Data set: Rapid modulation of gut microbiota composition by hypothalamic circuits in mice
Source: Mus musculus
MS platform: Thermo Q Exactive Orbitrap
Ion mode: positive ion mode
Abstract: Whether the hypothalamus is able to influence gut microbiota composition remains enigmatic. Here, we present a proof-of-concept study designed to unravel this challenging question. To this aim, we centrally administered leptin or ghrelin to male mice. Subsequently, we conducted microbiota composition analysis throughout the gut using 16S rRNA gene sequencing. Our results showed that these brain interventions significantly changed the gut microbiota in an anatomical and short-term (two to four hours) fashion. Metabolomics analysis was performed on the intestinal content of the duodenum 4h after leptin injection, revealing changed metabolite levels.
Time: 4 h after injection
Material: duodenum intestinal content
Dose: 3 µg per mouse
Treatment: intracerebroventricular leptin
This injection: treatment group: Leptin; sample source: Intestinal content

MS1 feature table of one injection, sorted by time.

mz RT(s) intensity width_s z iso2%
176.041 698 1.1e5 26 - -
73.733 698 7.9e4 13 - -
131.120 698 5.5e4 45 - -
105.039 701 7.0e5 13 - -
580.904 701 4.1e5 13 - -
370.052 701 4.0e5 26 - -
226.942 701 4.0e5 13 - -
114.062 701 3.7e5 26 - -
204.036 701 2.5e5 19 - -
90.973 701 2.3e5 16 - -
105.036 701 2.2e5 16 - -
158.955 701 2.0e5 13 - -
272.023 701 1.9e5 16 - -
716.877 701 1.8e5 13 - -
176.066 701 1.3e5 19 - -
173.030 701 1.1e5 13 - -
349.074 701 1.0e5 45 - -
114.059 701 9.8e4 45 - -
121.974 701 8.4e4 13 - -
160.133 701 6.7e4 68 - -
180.087 701 6.5e4 29 - -
92.037 701 6.4e4 190 - -
159.028 701 5.3e4 16 - -
132.113 704 1.0e5 19 - -
121.065 707 1.2e6 54 - -
230.096 707 1.1e6 13 - -
130.050 707 1.0e6 13 - -
252.077 707 5.4e5 13 - -
131.118 707 2.1e5 29 - -
105.073 707 1.8e5 19 - -
137.051 707 1.6e5 26 - -
115.087 707 1.1e5 119 - -
147.115 707 1.0e5 39 - -
127.087 707 9.6e4 174 - -
161.107 707 9.5e4 48 - -
118.076 707 5.9e4 42 - -
115.063 711 9.5e5 110 - -
177.102 711 6.5e5 42 1 -
169.058 711 3.8e5 10 - -
86.071 711 3.7e5 84 - -
369.007 711 3.5e5 13 - -
64.030 711 2.6e5 19 - -
114.098 711 2.3e5 32 - -
325.043 711 1.9e5 13 - -
114.073 711 1.4e5 48 - -
217.104 711 1.4e5 26 - -
146.165 711 1.3e5 55 - -
164.092 711 1.2e5 71 - -
179.048 711 1.1e5 22 - -
92.110 711 8.2e4 29 - -
175.954 711 7.8e4 19 - -
89.071 711 7.7e4 42 - -
114.076 711 7.1e4 55 - -
112.087 711 6.7e4 19 - -
165.102 711 5.9e4 58 - -
74.071 711 4.4e4 74 - -
117.066 714 1.1e6 19 - -
76.041 714 2.4e5 16 - -
76.042 714 2.0e5 10 - -
105.074 714 1.2e5 23 - -
178.993 714 6.8e4 45 - -
354.336 714 6.3e4 48 - -
372.310 714 5.7e4 48 - -
155.069 714 4.5e4 36 - -
79.043 717 1.5e6 23 - -
160.076 717 3.8e5 42 - -
175.107 717 3.1e5 13 - -
77.036 717 1.9e5 19 - -
81.042 717 1.3e5 26 - -
102.066 717 7.2e4 113 - -
81.026 717 5.5e4 36 - -
177.025 720 1.2e6 13 - -
150.014 720 1.1e6 10 - -
348.070 720 8.7e5 55 - -
114.070 720 6.9e5 103 - -
191.103 720 5.7e5 13 1 -
166.053 720 2.2e5 13 - -
173.078 720 2.1e5 97 - -
114.033 720 2.0e5 71 - -
87.055 720 1.9e5 16 - -
140.068 720 1.6e5 39 - -
75.057 720 1.4e5 16 - -
154.021 720 1.3e5 10 - -
218.001 720 1.3e5 10 - -
204.134 720 1.0e5 61 - -
81.988 720 1.0e5 110 - -
152.065 720 9.1e4 187 - -
139.087 720 7.9e4 84 - -
157.097 720 7.6e4 36 - -
360.187 720 7.5e4 13 - -
97.076 720 6.7e4 71 - -
75.055 720 6.6e4 100 - -
120.090 720 6.4e4 32 - -
344.228 720 5.7e4 100 - -
100.039 720 5.6e4 91 - -
123.092 720 5.6e4 45 - -
185.128 720 5.4e4 64 - -
172.133 720 5.1e4 39 - -
126.128 720 4.4e4 42 - -
124.043 720 4.3e4 29 - -
152.107 720 4.2e4 87 - -
145.097 720 3.9e4 45 - -
159.124 720 3.9e4 29 - -
110.057 724 1.4e6 13 - -
79.990 724 1.1e6 23 - -
88.039 724 4.7e5 42 - -
60.045 724 3.0e5 26 - -
467.297 724 2.1e5 10 - -
152.022 724 1.4e5 52 - -
203.103 724 1.4e5 10 - -
128.107 724 1.2e5 100 - -
76.021 724 7.3e4 26 - -
347.192 724 7.1e4 13 - -
598.319 724 6.1e4 16 - -
388.254 724 5.8e4 52 - -
357.213 724 4.7e4 13 - -
114.081 724 4.7e4 36 - -
137.065 724 4.3e4 42 - -
170.092 727 1.0e6 39 1 -
114.062 727 5.6e5 32 - -
276.996 727 2.7e5 13 - -
173.021 727 2.2e5 16 - -
114.035 727 1.8e5 23 - -
367.143 727 1.3e5 13 - -
216.985 727 1.2e5 19 - -
130.109 727 8.1e4 138 - -
376.321 727 7.6e4 167 - -
101.071 727 5.3e4 49 - -
282.110 727 3.9e4 13 - -
146.060 727 3.6e4 61 - -
141.113 730 1.2e6 36 - -
178.009 730 4.0e5 16 - -
139.055 730 4.0e5 16 - -
568.291 730 2.8e5 13 - -
512.258 730 2.4e5 13 2 -
356.352 730 1.6e5 412 1 -
284.649 730 1.5e5 13 - -
120.102 730 1.5e5 52 - -
199.991 730 8.1e4 16 - -
439.266 730 7.7e4 13 - -
434.224 730 6.9e4 16 - -
369.213 730 6.4e4 13 - -
190.107 730 5.9e4 87 - -
408.310 730 5.4e4 49 - -
110.071 730 3.6e4 32 - -
352.321 733 3.0e5 203 - -
349.172 733 2.1e5 13 - -
570.298 733 1.4e5 10 - -
363.187 733 1.0e5 13 - -
148.043 733 9.2e4 68 - -
245.996 733 7.7e4 16 - -
173.092 733 6.4e4 42 - -
108.058 733 6.1e4 90 - -
300.201 733 4.2e4 81 - -
138.066 733 3.1e4 36 - -
104.071 736 1.1e6 26 - -
79.029 736 6.7e5 100 - -
114.062 736 4.9e5 52 - -
420.208 736 1.7e5 10 - -
81.042 736 1.5e5 42 - -
240.095 736 1.4e5 19 - -
387.296 736 1.3e5 16 - -
225.098 736 7.0e4 68 - -
81.064 736 6.4e4 74 - -
180.990 736 5.8e4 77 - -
172.152 736 3.8e4 77 - -
137.046 740 1.4e6 45 - -
123.055 740 1.2e6 45 - -
144.982 740 9.9e5 61 - -
284.125 740 4.7e5 13 - -
204.098 740 3.7e5 10 - -
249.108 740 1.5e5 13 - -
209.946 740 6.4e4 52 - -
243.941 740 5.0e4 19 - -
476.306 740 4.4e4 71 - -
158.154 740 3.9e4 19 - -
787.602 740 3.8e4 74 - -
610.539 740 3.7e4 29 - -
319.161 743 3.2e5 10 - -
165.077 743 2.1e5 422 - -
407.265 743 1.3e5 13 - -
349.054 743 9.5e4 13 - -
148.993 743 9.5e4 32 - -
353.324 743 9.0e4 97 - -
126.022 743 8.8e4 55 - -
114.074 743 8.6e4 77 - -
175.954 743 8.1e4 23 - -
179.064 743 6.5e4 97 - -
440.337 743 5.7e4 65 - -
533.325 743 3.9e4 81 - -
306.279 743 3.9e4 81 - -
247.165 746 3.5e5 19 - -
107.967 746 2.9e5 29 - -
205.082 746 2.2e5 16 - -
425.250 746 7.4e4 16 - -
95.063 746 6.0e4 52 - -
136.097 746 4.6e4 23 - -
472.349 746 4.4e4 19 - -
135.092 746 3.2e4 55 - -
177.087 749 1.5e6 13 1 -
